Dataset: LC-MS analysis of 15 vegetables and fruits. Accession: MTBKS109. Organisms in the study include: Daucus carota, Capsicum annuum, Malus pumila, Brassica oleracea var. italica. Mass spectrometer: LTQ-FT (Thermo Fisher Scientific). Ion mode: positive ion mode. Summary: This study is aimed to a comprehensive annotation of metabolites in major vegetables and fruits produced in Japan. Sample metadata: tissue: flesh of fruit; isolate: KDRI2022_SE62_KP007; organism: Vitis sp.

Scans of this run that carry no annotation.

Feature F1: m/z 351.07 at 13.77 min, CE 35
333.24 (100) | 332.04 (12) | 307.18 (25) | 291.09 (31) | 285.10 (14) | 245.44 (11) | 219.20 (11) | 200.94 (90) | 165.19 (10) | 125.82 (33)

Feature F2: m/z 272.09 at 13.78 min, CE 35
254.05 (67) | 236.05 (2) | 226.00 (59) | 155.98 (100) | 109.90 (16)

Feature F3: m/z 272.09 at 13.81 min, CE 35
254.03 (73) | 236.04 (4) | 226.00 (66) | 155.97 (100) | 109.97 (17)

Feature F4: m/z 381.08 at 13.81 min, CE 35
363.28 (41) | 362.20 (23) | 331.57 (7) | 327.06 (10) | 326.30 (8) | 321.08 (7) | 290.81 (62) | 224.38 (17) | 218.88 (97) | 200.97 (100)

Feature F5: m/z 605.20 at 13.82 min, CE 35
263.05 (100)

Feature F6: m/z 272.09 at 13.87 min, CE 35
254.02 (66) | 236.08 (3) | 226.09 (67) | 155.97 (100) | 109.87 (15)

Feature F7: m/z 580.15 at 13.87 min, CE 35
237.97 (100) | 220.98 (6) | 201.91 (5)

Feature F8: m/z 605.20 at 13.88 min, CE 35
263.13 (100) | 244.96 (4) | 217.15 (3) | 198.99 (2)

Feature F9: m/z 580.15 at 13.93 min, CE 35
237.95 (100) | 221.01 (6) | 202.00 (4)

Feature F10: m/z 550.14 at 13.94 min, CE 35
238.02 (100) | 220.93 (6) | 201.90 (4)

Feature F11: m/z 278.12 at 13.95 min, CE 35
260.11 (100)

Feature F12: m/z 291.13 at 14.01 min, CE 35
274.13 (5) | 273.06 (7) | 256.04 (13) | 245.09 (12) | 217.11 (7) | 213.01 (10) | 210.09 (5) | 175.03 (100) | 158.01 (4) | 156.94 (5)
